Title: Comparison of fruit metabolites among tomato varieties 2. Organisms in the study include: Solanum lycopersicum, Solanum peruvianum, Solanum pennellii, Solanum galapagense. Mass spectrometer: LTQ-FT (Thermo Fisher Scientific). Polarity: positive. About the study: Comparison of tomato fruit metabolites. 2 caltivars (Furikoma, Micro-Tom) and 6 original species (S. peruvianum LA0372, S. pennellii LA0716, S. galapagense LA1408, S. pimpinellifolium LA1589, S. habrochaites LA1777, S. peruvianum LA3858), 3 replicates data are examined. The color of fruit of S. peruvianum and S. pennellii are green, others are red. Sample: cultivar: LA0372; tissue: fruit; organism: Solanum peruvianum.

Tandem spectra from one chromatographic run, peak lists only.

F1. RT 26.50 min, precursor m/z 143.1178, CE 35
# Product m/z|Int.
97.105|0.11
102.015|0.31
107.104|0.07
120.007|0.06
125.108|1.00

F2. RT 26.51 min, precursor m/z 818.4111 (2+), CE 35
# Product m/z|Int.
472.363|0.08
665.810|0.09
666.434|0.08
679.966|0.50
722.356|0.10
736.235|0.41
736.857|0.24
744.240|0.18
745.009|0.09
777.782|0.39
778.463|0.15
786.546|1.00
801.016|0.19
994.516|0.09
1065.408|0.19
1136.598|0.07
1164.479|0.40
1165.590|0.19
1221.507|0.12
1222.373|0.08
1358.550|0.10
1359.775|0.07

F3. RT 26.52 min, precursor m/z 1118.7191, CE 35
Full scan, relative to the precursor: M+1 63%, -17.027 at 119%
# Product m/z|Int.
529.377|0.52
655.207|0.12
665.376|0.23
956.187|0.68
1024.509|0.21
1088.020|1.00

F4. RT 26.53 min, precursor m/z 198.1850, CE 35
# Product m/z|Int.
69.100|0.51
71.101|0.14
72.065|0.13
79.110|0.15
81.116|0.40
83.084|0.85
93.049|0.48
95.061|0.48
97.005|1.00
100.113|0.43
107.054|0.64
109.039|0.10
110.138|0.06
114.093|0.31
121.071|0.51
125.130|0.17
135.046|0.12
137.081|0.05
156.146|0.07
180.027|0.24

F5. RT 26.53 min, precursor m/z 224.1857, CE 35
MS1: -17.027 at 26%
# Product m/z|Int.
161.174|0.05
161.957|0.08
165.108|0.05
178.002|0.12
183.062|0.14
189.047|0.14
189.949|0.08
193.175|0.11
196.159|0.11
196.968|0.06
198.953|0.06
205.974|0.19
207.138|1.00
208.090|0.61

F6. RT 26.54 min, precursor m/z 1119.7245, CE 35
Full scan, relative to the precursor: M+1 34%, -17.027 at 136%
# Product m/z|Int.
681.199|0.34
709.409|0.25
884.093|0.82
929.352|0.52
939.273|1.00
1087.245|0.93

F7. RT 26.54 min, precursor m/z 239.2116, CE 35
# Product m/z|Int.
89.033|0.20
95.039|0.05
105.066|0.06
131.067|0.10
133.100|0.10
137.027|0.06
169.210|0.07
179.002|0.07
185.107|0.08
197.099|0.14
203.034|0.46
211.210|0.19
215.797|0.05
221.202|1.00
222.283|0.16
223.943|0.10

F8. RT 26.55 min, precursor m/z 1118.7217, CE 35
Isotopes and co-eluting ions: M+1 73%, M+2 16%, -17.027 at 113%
# Product m/z|Int.
649.581|0.29
772.320|0.26
859.328|0.08
908.021|0.22
1100.497|1.00

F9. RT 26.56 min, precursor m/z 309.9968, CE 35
# Product m/z|Int.
176.953|0.07
202.050|0.09
204.035|0.18
208.013|0.05
209.142|0.05
244.018|0.27
245.009|0.04
246.021|0.56
247.177|0.08
267.985|0.36
281.985|1.00

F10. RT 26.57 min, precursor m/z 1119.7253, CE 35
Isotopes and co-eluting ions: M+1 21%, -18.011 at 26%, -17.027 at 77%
# Product m/z|Int.
483.460|0.48
703.326|0.74
732.178|1.00
941.074|0.67
1087.645|0.61
1091.565|0.19
1101.176|0.65
1103.693|0.36

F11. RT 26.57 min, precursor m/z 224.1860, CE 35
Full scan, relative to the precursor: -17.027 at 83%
# Product m/z|Int.
161.018|0.04
182.947|0.27
197.032|0.06
198.945|0.05
206.129|0.08
207.070|1.00
208.171|0.46

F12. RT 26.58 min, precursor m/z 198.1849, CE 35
# Product m/z|Int.
71.026|0.10
81.115|0.45
83.040|0.89
91.004|0.05
93.084|0.33
95.068|0.41
95.947|0.04
97.061|1.00
110.142|0.08
114.156|0.32
121.139|0.40
125.123|0.16
128.110|0.15
134.980|0.10
139.147|0.08
142.036|0.10
163.094|0.16
180.162|0.12
181.083|0.05

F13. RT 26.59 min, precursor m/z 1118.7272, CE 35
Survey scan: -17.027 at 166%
# Product m/z|Int.
682.623|0.33
694.576|0.79
890.371|0.40
892.569|1.00

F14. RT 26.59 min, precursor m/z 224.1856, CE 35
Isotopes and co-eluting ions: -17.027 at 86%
# Product m/z|Int.
161.111|0.11
177.940|0.07
183.043|0.24
188.139|0.08
188.990|0.11
190.106|0.05
196.065|0.05
197.083|0.10
199.051|0.07
207.131|1.00
208.037|0.55
210.090|0.05

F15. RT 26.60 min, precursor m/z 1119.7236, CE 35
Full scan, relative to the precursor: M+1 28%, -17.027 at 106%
# Product m/z|Int.
366.935|0.35
708.404|0.37
827.452|1.00
1053.105|0.20
1101.216|0.85

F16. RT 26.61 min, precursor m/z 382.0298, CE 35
# Product m/z|Int.
313.936|1.00

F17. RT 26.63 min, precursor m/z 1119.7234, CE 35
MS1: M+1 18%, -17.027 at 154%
# Product m/z|Int.
477.324|0.27
681.351|0.47
726.629|0.17
1061.563|0.61
1073.987|1.00
1083.418|0.51
1091.619|0.32
1101.385|0.45

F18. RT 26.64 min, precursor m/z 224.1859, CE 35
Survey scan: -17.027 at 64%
# Product m/z|Int.
183.090|0.35
188.160|0.06
197.099|0.10
198.948|0.08
201.022|0.06
206.196|0.07
207.160|1.00
208.130|0.50
210.236|0.05

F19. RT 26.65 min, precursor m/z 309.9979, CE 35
# Product m/z|Int.
177.052|0.05
202.064|0.08
204.025|0.15
209.212|0.05
244.081|0.25
245.196|0.04
246.102|0.49
247.075|0.08
268.039|0.33
282.030|1.00

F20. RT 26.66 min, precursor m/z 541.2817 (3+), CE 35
# Product m/z|Int.
491.322|0.12
509.650|0.09
736.517|1.00

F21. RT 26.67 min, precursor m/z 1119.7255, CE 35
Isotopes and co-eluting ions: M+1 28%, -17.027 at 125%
# Product m/z|Int.
760.408|0.35
787.394|0.15
791.087|0.15
796.351|0.38
841.685|0.09
894.370|0.07
949.710|0.28
1088.362|1.00

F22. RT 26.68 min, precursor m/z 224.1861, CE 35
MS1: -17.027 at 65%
# Product m/z|Int.
138.147|0.11
160.015|0.18
161.098|0.26
182.999|0.21
187.146|0.13
188.116|0.04
189.025|0.39
190.126|0.15
192.172|0.05
193.179|0.05
197.027|0.48
199.083|0.05
206.132|0.08
207.242|1.00
208.075|0.52
212.981|0.09

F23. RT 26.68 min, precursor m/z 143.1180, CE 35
# Product m/z|Int.
71.013|0.05
97.103|0.07
102.127|0.31
115.127|0.04
125.029|1.00

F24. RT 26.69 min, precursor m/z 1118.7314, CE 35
# Product m/z|Int.
485.203|0.25
569.528|0.15
665.749|0.37
682.386|0.11
795.638|0.12
990.199|1.00
1012.446|0.33
1050.877|0.80

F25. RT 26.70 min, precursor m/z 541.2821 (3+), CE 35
# Product m/z|Int.
491.318|0.18
497.776|0.04
509.696|0.10
525.695|0.08
679.946|0.07
736.281|1.00
736.890|0.63

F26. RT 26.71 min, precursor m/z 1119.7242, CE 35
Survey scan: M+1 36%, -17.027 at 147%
# Product m/z|Int.
1087.956|1.00

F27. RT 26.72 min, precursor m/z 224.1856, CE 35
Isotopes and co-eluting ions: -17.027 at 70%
# Product m/z|Int.
119.931|0.04
140.053|0.07
153.183|0.07
154.166|0.19
161.086|0.09
164.040|0.04
165.048|0.13
167.978|0.05
182.122|0.06
182.975|0.43
187.056|0.07
188.214|0.08
193.043|0.08
193.937|0.10
196.227|0.06
196.979|0.19
207.075|0.84
208.142|1.00
210.056|0.08

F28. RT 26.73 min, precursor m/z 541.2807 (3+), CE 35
# Product m/z|Int.
491.370|0.12
497.840|0.04
509.682|0.09
525.582|0.06
680.047|0.04
736.510|1.00

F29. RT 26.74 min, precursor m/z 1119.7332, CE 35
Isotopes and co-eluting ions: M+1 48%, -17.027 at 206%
# Product m/z|Int.
845.149|0.65
870.911|0.44
927.941|0.88
1081.566|1.00
1087.983|0.35

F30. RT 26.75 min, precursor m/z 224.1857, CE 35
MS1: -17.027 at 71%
# Product m/z|Int.
153.131|0.04
164.107|0.05
183.044|0.24
197.007|0.11
206.077|0.12
207.208|1.00
208.157|0.36
210.160|0.06

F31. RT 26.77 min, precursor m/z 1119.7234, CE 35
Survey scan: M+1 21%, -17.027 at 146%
# Product m/z|Int.
435.318|0.12
528.913|0.24
759.976|0.18
795.657|0.19
837.863|0.11
849.104|0.91
957.318|0.31
1014.243|0.47
1030.573|0.07
1096.978|0.44
1100.439|1.00

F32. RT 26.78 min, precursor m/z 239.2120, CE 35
# Product m/z|Int.
71.071|0.34
117.131|0.12
124.967|0.19
127.125|0.17
170.145|0.10
171.002|0.10
183.227|0.16
184.971|0.64
196.221|0.39
198.141|0.32
199.011|0.31
202.083|0.24
203.043|1.00
207.115|0.16
208.184|0.41
211.113|0.29
212.182|0.31
215.762|0.46
219.031|0.21
222.240|0.21
225.246|0.36
230.266|0.16

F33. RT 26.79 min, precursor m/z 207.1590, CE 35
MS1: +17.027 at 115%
# Product m/z|Int.
89.037|0.24
133.075|0.50
145.158|0.35
151.075|1.00
189.119|0.06
190.108|0.21
191.073|0.05

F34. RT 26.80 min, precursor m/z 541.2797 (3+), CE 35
# Product m/z|Int.
491.478|0.13
509.725|0.10
525.638|0.05
679.980|0.05
736.539|1.00

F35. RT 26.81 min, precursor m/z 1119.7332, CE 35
# Product m/z|Int.
556.619|0.20
646.411|0.20
679.114|0.31
830.925|1.00
946.873|0.45
957.558|0.46
1101.541|0.38

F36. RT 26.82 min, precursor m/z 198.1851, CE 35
# Product m/z|Int.
79.078|0.26
81.065|0.55
85.107|0.08
93.106|0.41
95.051|0.45
97.101|1.00
109.096|0.23
111.144|0.47
121.130|0.60
124.137|0.08
125.146|0.20
135.136|0.11
142.176|0.10
163.208|0.07
180.232|0.33
181.222|0.11

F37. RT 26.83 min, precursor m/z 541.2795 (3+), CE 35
# Product m/z|Int.
491.325|0.12
497.890|0.05
509.717|0.07
525.739|0.05
680.081|0.06
736.525|1.00
737.391|0.05

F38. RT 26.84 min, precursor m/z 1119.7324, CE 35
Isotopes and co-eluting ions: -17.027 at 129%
# Product m/z|Int.
852.081|0.35
929.490|0.37
939.841|0.37
957.199|0.88
988.266|0.83
1011.144|0.31
1099.525|0.84
1102.645|1.00

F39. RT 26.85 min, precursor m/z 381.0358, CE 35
# Product m/z|Int.
311.988|0.31
313.011|1.00

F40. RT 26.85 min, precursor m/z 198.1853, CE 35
# Product m/z|Int.
69.083|0.41
71.104|0.06
72.020|0.11
79.055|0.18
83.045|1.00
86.009|0.16
95.080|0.35
97.117|0.78
109.080|0.09
111.096|0.28
114.088|0.20
121.140|0.45
125.138|0.24
156.188|0.15
180.218|0.17
181.199|0.09

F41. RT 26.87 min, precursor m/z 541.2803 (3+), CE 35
# Product m/z|Int.
491.331|0.15
509.684|0.09
525.754|0.05
736.534|1.00

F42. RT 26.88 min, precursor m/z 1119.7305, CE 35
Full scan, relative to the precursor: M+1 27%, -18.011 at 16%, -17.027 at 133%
# Product m/z|Int.
721.492|0.43
747.851|0.56
932.758|0.34
955.276|0.54
956.972|0.71
1021.180|0.98
1087.145|0.25
1101.451|1.00

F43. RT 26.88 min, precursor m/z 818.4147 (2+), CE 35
# Product m/z|Int.
472.253|0.10
571.288|0.05
642.288|0.05
666.044|0.18
680.077|0.49
722.395|0.05
727.564|0.05
736.198|0.38
736.882|0.23
744.253|0.08
744.883|0.07
777.983|0.47
786.603|1.00
800.979|0.19
994.496|0.15
1065.432|0.11
1066.485|0.06
1164.524|0.39
1165.530|0.17
1221.562|0.13
1222.539|0.06
1358.547|0.07

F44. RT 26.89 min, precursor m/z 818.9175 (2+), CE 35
# Product m/z|Int.
472.224|0.13
665.977|0.24
679.711|0.37
680.326|0.34
722.698|0.17
736.335|0.72
737.147|0.56
744.462|0.26
777.760|0.60
778.534|0.35
786.352|0.88
787.144|1.00
800.714|0.15
801.476|0.20
994.457|0.15
1065.511|0.28
1066.485|0.10
1164.512|0.65
1165.498|0.29
1221.457|0.18
1222.530|0.13
1358.502|0.10

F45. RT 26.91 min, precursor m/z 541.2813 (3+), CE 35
# Product m/z|Int.
491.307|0.29
497.693|0.04
509.720|0.12
525.711|0.09
582.960|0.05
679.895|0.06
736.299|1.00
736.906|0.73

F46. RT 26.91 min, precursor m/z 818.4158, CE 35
# Product m/z|Int.
455.293|0.04
472.298|0.10
571.259|0.05
666.062|0.22
680.047|0.56
688.102|0.11
722.552|0.12
736.288|0.38
736.913|0.21
744.176|0.14
744.979|0.09
778.046|0.54
786.588|1.00
800.418|0.05
801.143|0.16
808.403|0.04

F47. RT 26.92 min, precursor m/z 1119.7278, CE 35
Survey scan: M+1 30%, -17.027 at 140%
# Product m/z|Int.
793.216|0.32
794.770|0.20
795.491|1.00
861.159|0.22
921.377|0.32
925.638|0.20
938.847|0.28
956.449|0.54
1073.652|0.40
1083.370|0.66
1091.491|0.52
1100.913|0.39
1101.902|0.10

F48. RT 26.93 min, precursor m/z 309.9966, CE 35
# Product m/z|Int.
177.064|0.06
201.995|0.08
204.045|0.19
208.066|0.05
209.115|0.06
244.022|0.29
245.117|0.05
246.040|0.57
247.074|0.08
268.033|0.43
282.039|1.00

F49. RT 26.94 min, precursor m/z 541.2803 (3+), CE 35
# Product m/z|Int.
491.362|0.12
509.673|0.10
525.720|0.06
736.527|1.00

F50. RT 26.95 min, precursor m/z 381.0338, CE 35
# Product m/z|Int.
311.975|0.28
312.976|1.00

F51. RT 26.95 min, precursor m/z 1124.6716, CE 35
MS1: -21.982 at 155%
# Product m/z|Int.
995.660|0.08
1065.759|0.13
1066.602|1.00
1096.560|0.05
1106.490|0.27

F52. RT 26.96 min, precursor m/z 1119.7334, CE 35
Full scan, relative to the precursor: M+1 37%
# Product m/z|Int.
485.403|0.33
502.365|0.38
504.444|0.15
633.383|0.12
665.441|0.11
735.902|0.53
949.181|0.23
955.302|0.24
957.236|0.35
1058.788|0.44
1101.659|1.00
1104.032|0.21

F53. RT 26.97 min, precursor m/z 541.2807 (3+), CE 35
# Product m/z|Int.
491.348|0.12
509.730|0.07
525.669|0.05
679.980|0.05
736.524|1.00

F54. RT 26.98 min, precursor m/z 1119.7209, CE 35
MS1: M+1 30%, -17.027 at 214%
# Product m/z|Int.
532.638|0.46
688.604|1.00
706.185|0.30
777.335|0.92
794.370|0.56
958.591|0.28
1076.569|0.30
1089.408|0.24
1100.561|0.37
1101.471|0.46

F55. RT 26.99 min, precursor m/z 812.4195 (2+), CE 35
# Product m/z|Int.
666.712|0.10
667.477|0.07
680.573|0.41
681.404|0.49
722.921|0.05
723.663|0.15
729.145|0.05
737.088|0.60
737.935|1.00
789.522|0.33
794.325|0.08
794.964|0.12
1066.344|0.04
1067.468|0.07
1068.422|0.05
1165.552|0.12
1166.474|0.11
1167.560|0.14
1222.512|0.04
1223.412|0.04
1224.603|0.08

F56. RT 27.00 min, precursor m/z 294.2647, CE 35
# Product m/z|Int.
249.026|1.00
276.160|0.05

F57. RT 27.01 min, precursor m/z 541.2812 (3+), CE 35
# Product m/z|Int.
491.331|0.12
509.667|0.07
525.705|0.05
679.976|0.05
736.570|1.00

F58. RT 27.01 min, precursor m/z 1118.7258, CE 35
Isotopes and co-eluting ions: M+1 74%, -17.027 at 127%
# Product m/z|Int.
486.497|0.36
504.239|0.16
539.091|0.11
795.062|0.08
905.512|0.41
956.262|0.33
982.291|0.49
1020.633|0.10
1058.314|1.00
1091.385|0.08
1100.443|0.29

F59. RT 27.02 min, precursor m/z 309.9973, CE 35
# Product m/z|Int.
177.029|0.06
202.089|0.09
204.083|0.21
208.068|0.05
209.088|0.05
244.153|0.28
245.162|0.07
246.058|0.60
247.141|0.07
268.034|0.39
282.009|1.00

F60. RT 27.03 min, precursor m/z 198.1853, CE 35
# Product m/z|Int.
67.090|0.11
69.049|0.38
72.051|0.21
79.033|0.23
81.091|0.46
84.044|0.04
93.113|0.31
97.110|1.00
109.129|0.10
111.122|0.35
114.140|0.25
121.106|0.46
125.132|0.21
139.108|0.05
156.115|0.13
163.156|0.13
180.209|0.19
181.221|0.05
